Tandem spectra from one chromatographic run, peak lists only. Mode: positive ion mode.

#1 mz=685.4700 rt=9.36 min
86.1009 (83), 183.1181 (14), 185.1704 (26), 199.1875 (100), 200.1919 (15), 201.1320 (50), 202.1330 (7), 213.1662 (9), 215.1110 (9), 227.1830 (75), 229.1259 (19), 245.1935 (7), 267.2539 (8), 282.1906 (9), 295.2437 (7), 328.1947 (20), 395.2845 (7), 441.2791 (7)

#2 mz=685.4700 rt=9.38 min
86.1003 (74), 154.1659 (14), 183.1191 (9), 185.1698 (9), 187.1092 (6), 199.1881 (100), 200.1907 (8), 201.1299 (58), 202.1297 (13), 213.1721 (7), 215.1111 (6), 227.1821 (54), 229.1259 (18), 245.1955 (8), 253.2369 (5), 328.1972 (26), 395.2723 (6), 441.2849 (9)

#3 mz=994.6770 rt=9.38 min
86.1005 (70), 199.1873 (66), 201.1303 (43), 227.1839 (72), 229.1264 (25), 245.1950 (24), 283.2086 (18), 300.1655 (76), 338.2419 (100), 342.2150 (22), 356.2531 (59), 367.2434 (26), 368.2339 (23), 413.2522 (71), 451.3311 (32), 469.3401 (38), 582.4241 (27), 657.4371 (21)

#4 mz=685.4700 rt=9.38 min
86.1011 (51), 154.1645 (8), 155.1210 (6), 183.1184 (15), 185.1700 (15), 199.1878 (100), 200.1877 (8), 201.1319 (50), 202.1278 (6), 213.1670 (9), 215.1117 (7), 227.1844 (62), 228.1877 (8), 229.1274 (16), 245.1935 (8), 295.2462 (9), 328.1984 (18), 342.2152 (18)

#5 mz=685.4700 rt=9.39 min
86.1005 (77), 87.1044 (8), 185.1724 (15), 187.1109 (7), 199.1869 (100), 200.1904 (14), 201.1309 (53), 202.1303 (6), 227.1833 (75), 229.1247 (11), 245.1959 (7), 267.2535 (11), 282.1894 (5), 295.2460 (6), 296.2052 (6), 328.1962 (18), 342.2183 (12), 395.2728 (8)

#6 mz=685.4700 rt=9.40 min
86.1010 (76), 185.1712 (13), 199.1881 (100), 200.1880 (9), 201.1308 (53), 202.1317 (7), 213.1707 (9), 215.1125 (15), 227.1825 (54), 228.1869 (8), 229.1262 (12), 245.1931 (12), 253.2351 (7), 267.2517 (10), 296.2060 (7), 328.1979 (19), 342.2116 (12), 395.2747 (8)

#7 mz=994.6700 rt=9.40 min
86.1004 (67), 199.1874 (67), 201.1304 (54), 227.1820 (59), 229.1273 (39), 245.1942 (39), 283.2087 (20), 300.1638 (61), 338.2420 (100), 342.2161 (24), 356.2524 (75), 367.2407 (24), 413.2519 (84), 451.3293 (32), 469.3408 (44), 526.3333 (20), 582.4243 (26), 657.4330 (19)

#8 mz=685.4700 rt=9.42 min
72.0842 (5), 86.1010 (68), 154.1632 (7), 183.1232 (6), 185.1703 (22), 199.1875 (100), 200.1893 (14), 201.1319 (49), 202.1340 (6), 213.1683 (6), 215.1123 (12), 227.1837 (49), 229.1252 (17), 245.1899 (6), 267.2534 (9), 296.2027 (5), 328.1986 (20), 342.2143 (11)

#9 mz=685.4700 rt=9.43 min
86.1006 (62), 154.1649 (7), 183.1203 (15), 185.1698 (17), 199.1874 (100), 200.1896 (17), 201.1298 (46), 213.1658 (7), 215.1096 (9), 227.1848 (54), 229.1272 (15), 245.1989 (9), 267.2525 (8), 295.2472 (5), 296.2096 (6), 328.1976 (24), 329.2003 (8), 342.2142 (11)

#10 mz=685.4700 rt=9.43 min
86.1005 (73), 154.1650 (7), 183.1203 (8), 185.1705 (19), 187.1115 (6), 199.1871 (100), 201.1314 (44), 215.1117 (10), 227.1837 (58), 229.1254 (17), 245.1983 (10), 267.2537 (9), 268.2558 (5), 325.1794 (6), 328.1958 (18), 342.2117 (14), 396.2668 (6), 441.2840 (6)

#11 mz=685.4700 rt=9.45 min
86.0999 (61), 154.1625 (8), 183.1206 (12), 185.1714 (17), 199.1869 (100), 200.1906 (7), 201.1303 (56), 202.1342 (6), 213.1676 (12), 215.1089 (11), 227.1838 (55), 229.1270 (14), 267.2508 (7), 295.2506 (8), 328.1991 (19), 395.2784 (7), 396.2696 (6), 441.2872 (8)

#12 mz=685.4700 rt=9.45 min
86.1005 (72), 87.1033 (7), 154.1681 (7), 183.1194 (14), 185.1728 (12), 199.1874 (100), 200.1908 (11), 201.1299 (60), 213.1656 (11), 215.1151 (13), 227.1826 (52), 228.1839 (12), 229.1269 (17), 245.1927 (9), 295.2388 (7), 296.2023 (10), 328.1966 (20), 329.1972 (7)

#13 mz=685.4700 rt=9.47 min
86.1005 (72), 183.1228 (8), 185.1724 (23), 187.1156 (7), 199.1876 (100), 200.1865 (11), 201.1307 (59), 213.1658 (9), 215.1101 (9), 227.1848 (81), 228.1843 (9), 229.1255 (30), 245.1848 (7), 253.2351 (8), 267.2478 (11), 296.2077 (6), 328.1991 (15), 342.2132 (11)

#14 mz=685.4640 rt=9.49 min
86.0999 (62), 154.1652 (9), 185.1711 (12), 199.1870 (100), 200.1930 (11), 201.1325 (40), 202.1379 (8), 215.1151 (9), 227.1846 (46), 228.1839 (9), 229.1233 (31), 245.1959 (15), 253.2287 (10), 267.2570 (8), 296.2068 (11), 328.1948 (23), 342.2090 (8), 441.2879 (10)

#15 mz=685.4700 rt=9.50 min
86.1007 (76), 169.1068 (11), 183.1238 (15), 185.1771 (22), 199.1874 (100), 200.1971 (13), 201.1324 (93), 215.1079 (17), 227.1816 (39), 228.1817 (15), 229.1270 (25), 245.1947 (11), 267.2519 (22), 269.1862 (11), 283.3077 (12), 328.1932 (39), 330.1715 (16), 395.2822 (11)

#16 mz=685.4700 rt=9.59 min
86.1002 (69), 154.1650 (12), 183.1174 (6), 185.1721 (12), 199.1875 (100), 200.1911 (14), 201.1316 (45), 215.1106 (11), 227.1837 (48), 228.1850 (7), 229.1237 (25), 267.2513 (6), 295.2519 (6), 296.2049 (10), 325.1860 (7), 328.1984 (14), 342.2146 (10), 395.2748 (7)

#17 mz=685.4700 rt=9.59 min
86.1008 (69), 87.1021 (6), 183.1182 (13), 185.1713 (18), 199.1871 (100), 200.1889 (11), 201.1321 (57), 215.1112 (15), 227.1823 (58), 228.1813 (5), 229.1263 (14), 245.1949 (7), 253.2391 (5), 267.2500 (16), 296.2041 (7), 328.1973 (20), 342.2171 (10), 441.2890 (7)

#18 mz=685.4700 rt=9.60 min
86.0999 (69), 154.1671 (10), 183.1189 (12), 185.1723 (11), 199.1886 (100), 200.1910 (9), 201.1299 (55), 213.1630 (16), 215.1115 (12), 227.1848 (47), 228.1849 (6), 229.1292 (6), 232.0874 (7), 245.1971 (5), 253.2377 (5), 328.1982 (13), 342.2155 (12), 441.2813 (7)

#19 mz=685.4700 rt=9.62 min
72.0854 (8), 86.1006 (63), 183.1176 (7), 199.1882 (100), 200.1888 (11), 201.1325 (53), 202.1315 (5), 213.1671 (5), 215.1111 (11), 227.1844 (63), 228.1865 (13), 229.1263 (27), 245.1915 (6), 296.2128 (9), 297.1938 (8), 328.1983 (25), 395.2734 (10), 396.2552 (7)

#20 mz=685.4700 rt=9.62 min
86.1012 (86), 154.1611 (10), 183.1224 (7), 185.1723 (24), 199.1866 (100), 200.1913 (20), 201.1285 (41), 202.1356 (8), 215.1105 (8), 227.1835 (68), 229.1229 (10), 232.0876 (7), 295.2473 (8), 296.2148 (12), 328.1963 (27), 395.2843 (11), 413.2904 (7), 441.2805 (12)

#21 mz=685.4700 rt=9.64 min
86.1006 (57), 185.1740 (15), 187.1140 (15), 199.1885 (100), 200.1934 (8), 201.1314 (43), 213.1634 (10), 227.1853 (66), 228.1927 (11), 229.1281 (12), 232.0802 (11), 245.1968 (9), 267.2543 (15), 296.2071 (12), 328.1982 (21), 342.2133 (10), 413.2888 (11), 441.2816 (9)

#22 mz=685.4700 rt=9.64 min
86.1009 (61), 154.1652 (11), 183.1183 (7), 185.1732 (16), 199.1881 (100), 200.1875 (7), 201.1312 (41), 215.1093 (14), 227.1830 (42), 229.1252 (15), 232.0857 (10), 245.1972 (9), 295.2483 (8), 328.1984 (24), 342.2082 (16), 394.3157 (7), 395.2676 (6), 396.2678 (8)

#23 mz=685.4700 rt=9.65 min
86.1009 (61), 154.1653 (18), 181.0998 (18), 183.1209 (16), 185.1721 (21), 199.1873 (100), 200.1913 (16), 201.1294 (52), 215.1120 (12), 227.1868 (48), 229.1272 (17), 267.2462 (9), 281.2275 (11), 296.2091 (9), 328.1920 (10), 338.1858 (7), 441.2765 (13), 597.1827 (7)

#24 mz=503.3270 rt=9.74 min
84.0486 (28), 86.1009 (100), 87.1054 (5), 102.0598 (16), 121.1068 (5), 130.0555 (5), 154.1648 (11), 170.1229 (5), 183.1194 (7), 185.1734 (5), 199.1879 (31), 201.1305 (31), 209.1982 (6), 227.1829 (11), 229.1264 (7), 338.2448 (5), 389.2570 (8), 503.3281 (19)

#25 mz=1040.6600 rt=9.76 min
86.1008 (40), 201.1292 (47), 217.1457 (61), 227.1813 (19), 229.1261 (31), 245.1390 (62), 328.1973 (44), 338.2419 (100), 356.2531 (77), 360.1694 (27), 360.2250 (19), 370.2731 (19), 459.2416 (48), 460.2466 (17), 469.2853 (24), 487.2989 (34), 600.3874 (26), 703.4279 (22)

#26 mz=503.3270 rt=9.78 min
72.0857 (4), 84.0489 (32), 86.1009 (100), 102.0593 (19), 130.0552 (7), 154.1643 (10), 170.1222 (4), 171.1555 (6), 183.1198 (9), 199.1880 (24), 201.1300 (38), 209.1985 (7), 226.2246 (4), 227.1837 (13), 229.1265 (6), 314.1802 (6), 342.2131 (4), 503.3253 (10)

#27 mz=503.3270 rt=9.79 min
84.0488 (32), 86.1006 (100), 97.1060 (5), 102.0601 (15), 121.1032 (5), 130.0553 (7), 154.1647 (9), 171.1547 (4), 183.1234 (8), 185.1718 (5), 199.1873 (30), 201.1303 (30), 209.1983 (7), 227.1839 (14), 229.1254 (7), 296.2160 (5), 314.1806 (5), 503.3281 (8)

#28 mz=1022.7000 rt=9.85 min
86.1006 (26), 199.1879 (28), 201.1309 (20), 227.1819 (43), 229.1255 (20), 245.1940 (13), 324.2248 (49), 342.2230 (100), 343.2296 (14), 409.3004 (12), 437.3100 (28), 455.3118 (80), 456.3131 (10), 540.4052 (10), 550.4001 (9), 568.4039 (25), 681.4836 (8), 699.4835 (14)

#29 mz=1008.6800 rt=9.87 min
86.1010 (69), 185.1709 (40), 199.1874 (69), 201.1295 (61), 227.1820 (100), 229.1262 (44), 245.1938 (36), 314.1799 (34), 324.2253 (59), 328.1969 (44), 338.2392 (76), 342.2286 (89), 427.2662 (39), 437.3097 (40), 441.2852 (45), 455.3225 (67), 469.3430 (36), 568.4024 (34)

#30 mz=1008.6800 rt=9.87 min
86.0999 (49), 199.1874 (59), 201.1306 (46), 213.1664 (26), 227.1826 (84), 229.1242 (38), 245.1942 (36), 324.2279 (51), 328.1957 (42), 338.2440 (55), 342.2243 (100), 356.2551 (43), 427.2666 (33), 437.3127 (33), 441.2845 (43), 455.3191 (59), 469.3412 (38), 568.4098 (32)

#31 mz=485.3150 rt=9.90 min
91.0590 (13), 129.0683 (10), 133.1083 (19), 151.0257 (15), 169.9792 (15), 222.9525 (13), 236.1627 (8), 250.9578 (10), 252.9622 (42), 253.9600 (24), 281.0740 (8), 291.9728 (9), 292.9795 (53), 305.9941 (40), 348.0786 (11), 376.0728 (100), 378.0655 (20), 485.3129 (11)

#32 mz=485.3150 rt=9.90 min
75.0338 (11), 91.0588 (24), 95.0909 (16), 105.0754 (12), 133.1040 (10), 169.9792 (12), 178.9789 (12), 217.0746 (10), 221.9862 (14), 250.9471 (13), 262.9854 (13), 292.0105 (11), 292.9829 (52), 293.9942 (14), 305.9901 (17), 376.0719 (100), 377.0726 (14), 378.0577 (10)

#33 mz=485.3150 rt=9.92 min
91.0572 (28), 105.0749 (13), 119.0929 (17), 251.9692 (10), 252.9614 (32), 259.9974 (25), 291.9739 (18), 292.9816 (52), 294.9905 (10), 298.0331 (17), 305.9911 (40), 306.9955 (37), 334.0226 (17), 348.0718 (9), 376.0728 (100), 377.0778 (44), 378.0597 (23), 390.0860 (9)

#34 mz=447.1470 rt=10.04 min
141.9845 (7), 169.9782 (7), 251.9548 (9), 252.9638 (16), 291.9764 (13), 292.9832 (54), 293.9892 (21), 305.9914 (40), 306.9966 (10), 320.0063 (9), 334.0241 (21), 348.0383 (14), 364.1071 (12), 390.0880 (100), 391.0908 (22), 392.0851 (11), 406.1185 (21), 413.1588 (10)

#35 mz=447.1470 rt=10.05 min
141.9820 (7), 251.9566 (8), 252.9638 (16), 291.9765 (15), 292.9845 (60), 293.9882 (22), 294.9802 (8), 305.9918 (41), 306.9971 (8), 320.0075 (13), 334.0246 (27), 348.0400 (17), 364.1082 (16), 390.0881 (100), 391.0913 (21), 392.0862 (14), 406.1205 (21), 413.1565 (11)

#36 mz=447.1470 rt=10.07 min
169.9793 (7), 250.9475 (7), 251.9543 (7), 252.9624 (14), 291.9767 (15), 292.9837 (57), 293.9881 (19), 305.9928 (46), 306.9970 (7), 320.0084 (10), 334.0239 (26), 348.0410 (17), 364.1082 (13), 390.0883 (100), 391.0895 (26), 392.0862 (14), 406.1178 (19), 413.1557 (10)

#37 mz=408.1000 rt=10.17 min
88.9554 (11), 169.9793 (13), 207.0011 (15), 220.9909 (14), 250.9493 (13), 251.9560 (21), 252.9628 (27), 291.9763 (25), 292.9847 (100), 293.9884 (35), 294.9784 (10), 305.9927 (57), 320.0073 (16), 334.0221 (37), 348.0386 (22), 390.0873 (82), 391.0918 (20), 392.0848 (14)

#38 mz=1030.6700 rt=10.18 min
391.2784 (2), 463.2649 (3), 481.2749 (2), 594.3633 (4), 643.4614 (1), 688.4767 (1), 707.4482 (7), 708.4517 (2), 714.4939 (5), 715.5007 (1), 786.4814 (8), 787.4833 (3), 804.4928 (3), 805.5002 (1), 917.5801 (8), 918.5769 (3), 958.6700 (2), 1030.6682 (100)

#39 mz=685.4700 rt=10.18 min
86.1008 (71), 183.1152 (10), 185.1715 (13), 199.1869 (100), 200.1904 (7), 201.1294 (58), 213.1668 (12), 215.1105 (16), 227.1826 (63), 229.1259 (11), 245.1950 (6), 267.2523 (6), 282.1877 (7), 296.2068 (8), 328.2001 (26), 342.2139 (11), 395.2765 (7), 441.2757 (8)

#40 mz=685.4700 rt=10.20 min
86.1007 (70), 154.1640 (9), 183.1178 (14), 185.1711 (20), 199.1884 (100), 200.1893 (14), 201.1306 (49), 202.1340 (9), 215.1120 (12), 227.1842 (61), 228.1871 (18), 229.1263 (13), 267.2524 (7), 295.2517 (8), 296.1995 (6), 328.1936 (15), 342.2149 (11), 441.2813 (5)

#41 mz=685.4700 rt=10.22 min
86.1008 (66), 183.1223 (13), 185.1712 (15), 199.1874 (100), 200.1907 (16), 201.1308 (44), 227.1835 (49), 228.1801 (7), 229.1288 (19), 245.1929 (8), 253.2367 (7), 267.2505 (11), 296.2077 (8), 328.1987 (25), 342.2133 (11), 395.2775 (6), 441.2864 (7), 455.3019 (5)

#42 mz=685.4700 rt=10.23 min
72.0847 (8), 86.1010 (85), 154.1669 (6), 183.1187 (14), 185.1702 (10), 199.1875 (100), 200.1884 (15), 201.1306 (51), 202.1363 (6), 213.1660 (8), 215.1116 (6), 227.1840 (51), 229.1270 (20), 245.2027 (5), 267.2511 (8), 328.1999 (26), 342.2120 (12), 441.2826 (6)

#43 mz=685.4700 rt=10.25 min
86.1006 (71), 141.1104 (5), 183.1178 (9), 184.1125 (6), 185.1716 (11), 199.1878 (100), 200.1907 (8), 201.1284 (51), 202.1323 (6), 215.1137 (12), 227.1862 (61), 228.1831 (6), 229.1260 (16), 245.1990 (8), 296.2065 (7), 328.1957 (31), 342.2123 (8), 395.2805 (5)

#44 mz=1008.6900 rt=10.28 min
86.1010 (73), 185.1714 (61), 199.1873 (62), 201.1308 (71), 213.1676 (74), 227.1839 (61), 229.1260 (57), 324.2253 (36), 328.1956 (100), 338.2418 (59), 342.2252 (67), 352.2587 (40), 356.2529 (59), 370.2681 (32), 427.2679 (33), 437.3130 (37), 441.2866 (68), 455.3233 (74)

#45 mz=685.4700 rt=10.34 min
86.1008 (67), 154.1632 (7), 183.1216 (17), 185.1716 (22), 199.1875 (100), 200.1902 (11), 201.1304 (56), 202.1342 (8), 215.1109 (9), 227.1831 (44), 228.1879 (6), 229.1264 (14), 245.1913 (8), 267.2573 (5), 328.1957 (14), 342.2104 (8), 395.2750 (6), 441.2830 (5)

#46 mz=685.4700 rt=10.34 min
86.1004 (60), 154.1651 (9), 183.1198 (10), 185.1708 (11), 199.1884 (100), 200.1928 (8), 201.1303 (58), 202.1319 (14), 213.1664 (8), 215.1105 (6), 227.1823 (74), 228.1897 (8), 229.1279 (17), 267.2493 (9), 295.2466 (9), 296.2047 (7), 328.1980 (29), 395.2675 (9)

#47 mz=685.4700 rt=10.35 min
86.1005 (80), 132.1046 (5), 138.0856 (5), 185.1715 (11), 199.1886 (100), 200.1918 (15), 201.1303 (52), 202.1329 (8), 213.1679 (8), 215.1108 (9), 227.1830 (50), 229.1276 (14), 245.1944 (8), 267.2556 (8), 295.2544 (8), 296.2084 (10), 328.1997 (16), 342.2122 (9)

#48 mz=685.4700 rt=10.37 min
86.1007 (86), 183.1196 (7), 185.1718 (16), 187.1163 (6), 199.1869 (100), 201.1310 (44), 213.1686 (10), 215.1080 (10), 227.1841 (51), 229.1257 (14), 245.1932 (14), 267.2495 (8), 295.2506 (5), 296.2066 (8), 328.2005 (19), 329.1983 (5), 342.2123 (13), 441.2761 (6)

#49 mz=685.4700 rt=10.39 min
72.0864 (7), 86.1010 (71), 183.1202 (14), 185.1726 (19), 187.1108 (6), 199.1881 (100), 200.1931 (15), 201.1321 (41), 215.1113 (13), 227.1832 (45), 228.1862 (6), 229.1251 (13), 245.1929 (8), 267.2464 (8), 295.2487 (9), 296.2066 (6), 328.1966 (26), 342.2148 (15)

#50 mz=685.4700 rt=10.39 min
86.1006 (76), 87.1047 (8), 154.1648 (12), 169.1036 (7), 183.1199 (10), 185.1716 (12), 199.1882 (100), 200.1907 (12), 201.1304 (66), 213.1664 (9), 215.1137 (10), 227.1843 (53), 228.1894 (8), 229.1280 (16), 267.2505 (14), 328.1996 (20), 329.1988 (6), 342.2136 (8)

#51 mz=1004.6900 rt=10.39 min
84.0491 (33), 86.1001 (81), 197.1360 (26), 199.1872 (35), 209.1976 (37), 227.1809 (46), 255.1788 (27), 282.1912 (41), 296.2067 (56), 320.2318 (60), 338.2419 (81), 395.2775 (40), 405.3225 (49), 433.3159 (89), 441.2817 (30), 451.3297 (100), 546.4049 (56), 667.4550 (45)

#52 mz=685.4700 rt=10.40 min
72.0867 (5), 86.1009 (78), 154.1632 (6), 183.1197 (9), 185.1719 (13), 199.1884 (100), 200.1882 (12), 201.1302 (56), 202.1346 (7), 213.1665 (5), 227.1829 (60), 229.1246 (13), 253.2364 (5), 267.2485 (6), 295.2464 (6), 328.1954 (23), 342.2167 (9), 395.2777 (6)

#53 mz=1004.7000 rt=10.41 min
86.1006 (74), 154.1647 (24), 185.1743 (29), 199.1889 (33), 209.1987 (25), 227.1847 (26), 292.2357 (32), 296.2098 (34), 320.2282 (52), 324.2043 (21), 328.1964 (23), 338.2412 (100), 395.2786 (32), 405.3214 (22), 433.3175 (71), 451.3280 (41), 546.4033 (40), 564.4208 (28)

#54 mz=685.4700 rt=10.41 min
86.1007 (86), 132.1091 (11), 154.1649 (19), 183.1236 (15), 185.1716 (16), 199.1884 (100), 200.1922 (16), 201.1318 (66), 213.1625 (11), 215.1115 (12), 227.1838 (92), 229.1264 (25), 245.1952 (14), 267.2544 (11), 296.1994 (22), 328.1937 (21), 342.2105 (16), 395.2678 (9)

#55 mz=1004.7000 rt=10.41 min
86.1019 (49), 185.1678 (25), 199.1850 (39), 209.1956 (30), 227.1818 (38), 282.1906 (27), 320.2318 (82), 338.2391 (100), 342.2137 (32), 395.2787 (72), 405.3220 (44), 423.3379 (30), 433.3248 (61), 451.3279 (44), 546.4137 (30), 554.3668 (31), 564.4202 (26), 667.4570 (31)

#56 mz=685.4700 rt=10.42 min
72.0823 (7), 86.1006 (74), 154.1659 (7), 183.1197 (11), 185.1715 (21), 187.1137 (7), 199.1867 (100), 200.1906 (15), 201.1310 (71), 202.1348 (9), 213.1666 (10), 227.1842 (74), 228.1852 (10), 229.1252 (20), 245.1917 (8), 267.2536 (18), 328.1992 (24), 342.2069 (12)

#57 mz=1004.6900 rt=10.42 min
86.1006 (82), 185.1688 (31), 199.1859 (42), 227.1859 (39), 282.1926 (45), 296.2071 (63), 320.2296 (76), 324.1971 (30), 328.1962 (43), 338.2433 (70), 395.2733 (46), 405.3195 (68), 423.2645 (31), 433.3214 (100), 451.3283 (49), 518.4066 (31), 546.3988 (72), 564.4188 (32)

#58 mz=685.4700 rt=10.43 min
86.1010 (83), 154.1654 (15), 183.1176 (14), 185.1696 (10), 199.1873 (100), 200.1871 (17), 201.1311 (58), 213.1681 (11), 227.1841 (68), 228.1859 (7), 229.1269 (11), 245.1941 (7), 267.2520 (13), 295.2514 (5), 296.2023 (6), 328.1980 (24), 342.2162 (6), 441.2869 (6)

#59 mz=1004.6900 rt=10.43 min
84.0488 (30), 86.1016 (100), 185.1726 (31), 199.1873 (48), 227.1791 (40), 282.1945 (35), 292.2408 (31), 296.2049 (51), 320.2312 (69), 338.2426 (82), 356.2558 (36), 395.2747 (75), 405.3268 (89), 433.3209 (94), 451.3316 (68), 546.4069 (39), 554.3787 (41), 564.4158 (36)

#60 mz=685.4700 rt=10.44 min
86.1013 (60), 154.1647 (6), 183.1177 (12), 185.1743 (13), 187.1129 (5), 199.1871 (100), 200.1914 (9), 201.1304 (39), 213.1695 (6), 215.1121 (13), 227.1836 (34), 228.1846 (5), 229.1248 (10), 245.1962 (8), 267.2512 (11), 296.2089 (8), 328.2000 (17), 342.2115 (5)

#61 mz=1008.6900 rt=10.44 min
86.1008 (58), 185.1707 (28), 199.1881 (78), 201.1301 (53), 213.1654 (17), 227.1833 (98), 229.1259 (40), 231.1792 (23), 328.1963 (83), 338.2415 (99), 342.2153 (34), 356.2527 (100), 441.2826 (57), 451.3299 (31), 455.3130 (27), 469.3419 (58), 582.4282 (18), 671.4528 (19)

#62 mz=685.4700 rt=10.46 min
86.1008 (64), 154.1646 (10), 183.1174 (7), 185.1730 (9), 187.1150 (7), 199.1882 (100), 200.1926 (14), 201.1312 (56), 213.1660 (8), 215.1111 (6), 227.1847 (60), 228.1852 (11), 229.1263 (22), 267.2513 (11), 295.2432 (7), 328.1988 (22), 342.2170 (13), 441.2816 (6)

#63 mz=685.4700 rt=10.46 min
86.1001 (64), 87.1050 (8), 154.1677 (7), 183.1180 (13), 185.1724 (20), 199.1877 (100), 200.1851 (20), 201.1292 (61), 202.1285 (9), 215.1110 (10), 227.1845 (54), 229.1272 (19), 245.1930 (8), 295.2423 (7), 296.2014 (7), 328.1970 (30), 342.2108 (12), 441.2875 (7)

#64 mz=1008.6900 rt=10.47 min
86.1007 (44), 185.1715 (22), 199.1877 (59), 201.1306 (50), 213.1673 (16), 227.1833 (91), 229.1263 (36), 231.1776 (19), 328.1965 (76), 338.2424 (94), 342.2147 (31), 356.2535 (100), 395.2780 (17), 441.2839 (59), 451.3301 (36), 455.3172 (20), 469.3409 (57), 671.4520 (23)

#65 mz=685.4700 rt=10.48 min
72.0845 (6), 86.1002 (64), 154.1648 (12), 183.1203 (8), 185.1711 (16), 187.1150 (7), 199.1877 (100), 200.1908 (8), 201.1308 (54), 202.1261 (10), 215.1110 (15), 227.1830 (71), 229.1251 (25), 245.1992 (8), 267.2541 (6), 328.1964 (21), 342.2199 (14), 395.2843 (6)

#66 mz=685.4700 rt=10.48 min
72.0805 (6), 86.1009 (67), 154.1646 (11), 169.1042 (6), 183.1188 (14), 185.1702 (15), 199.1855 (100), 200.1888 (14), 201.1303 (47), 202.1336 (11), 213.1623 (8), 215.1087 (7), 227.1824 (44), 229.1263 (17), 267.2560 (12), 296.2035 (6), 328.1992 (15), 342.2142 (13)

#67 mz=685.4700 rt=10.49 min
72.0849 (8), 86.0998 (63), 154.1669 (6), 183.1182 (12), 185.1708 (24), 187.1146 (12), 199.1873 (100), 201.1314 (67), 202.1346 (6), 215.1100 (6), 227.1850 (51), 228.1871 (9), 229.1265 (17), 245.1923 (7), 267.2549 (8), 296.2050 (6), 328.1985 (18), 342.2114 (12)

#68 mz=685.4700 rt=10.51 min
86.0997 (64), 154.1664 (19), 183.1198 (15), 185.1708 (22), 199.1878 (100), 200.1906 (12), 201.1311 (65), 213.1679 (11), 215.1107 (8), 216.1124 (6), 227.1835 (70), 228.1856 (14), 229.1271 (21), 267.2542 (11), 295.2454 (7), 328.2010 (32), 342.2093 (13), 395.2693 (5)

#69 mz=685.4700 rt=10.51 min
86.1009 (77), 87.1026 (10), 154.1626 (15), 183.1212 (17), 185.1697 (19), 187.1147 (10), 199.1875 (100), 200.1911 (14), 201.1299 (69), 213.1653 (9), 227.1825 (54), 229.1314 (15), 245.1911 (13), 267.2522 (15), 296.2067 (9), 328.1931 (25), 342.2092 (8), 343.2128 (9)

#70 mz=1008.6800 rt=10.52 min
86.1008 (48), 185.1710 (22), 199.1870 (61), 201.1302 (50), 227.1832 (97), 229.1262 (38), 231.1787 (19), 328.1972 (87), 338.2425 (99), 342.2171 (35), 356.2539 (100), 395.2771 (18), 441.2838 (67), 451.3295 (39), 455.3185 (23), 469.3400 (61), 582.4281 (18), 671.4521 (24)

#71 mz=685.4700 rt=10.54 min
86.1012 (70), 154.1666 (14), 185.1727 (19), 199.1872 (100), 200.1906 (12), 201.1319 (67), 202.1225 (7), 215.1147 (12), 227.1821 (97), 228.1866 (7), 229.1229 (22), 246.1938 (10), 267.2490 (9), 281.2354 (7), 295.2483 (17), 328.1946 (61), 342.2113 (17), 441.2863 (8)

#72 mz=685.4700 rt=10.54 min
86.1008 (72), 87.1007 (12), 121.0217 (9), 185.1705 (10), 199.1852 (100), 200.1932 (9), 201.1313 (53), 213.1678 (10), 215.1092 (17), 227.1807 (54), 229.1251 (26), 245.1922 (10), 253.2384 (7), 268.2548 (7), 296.2079 (10), 328.1986 (13), 395.2781 (7), 441.2964 (7)

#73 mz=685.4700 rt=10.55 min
86.1004 (100), 121.0131 (11), 183.1170 (14), 185.1717 (17), 187.1158 (9), 199.1878 (95), 200.1903 (10), 201.1270 (56), 213.1695 (10), 215.1109 (13), 227.1835 (59), 228.1859 (10), 229.1268 (27), 245.1881 (15), 267.2458 (7), 328.1905 (27), 328.2079 (9), 342.2101 (12)

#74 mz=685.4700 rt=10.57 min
86.1004 (98), 154.1628 (10), 156.1082 (7), 183.1196 (18), 185.1705 (19), 199.1867 (100), 200.1886 (12), 201.1299 (71), 215.1071 (16), 227.1842 (53), 228.1833 (12), 229.1221 (26), 245.1854 (8), 267.2545 (15), 295.2437 (8), 296.2027 (19), 328.1942 (24), 391.1016 (7)
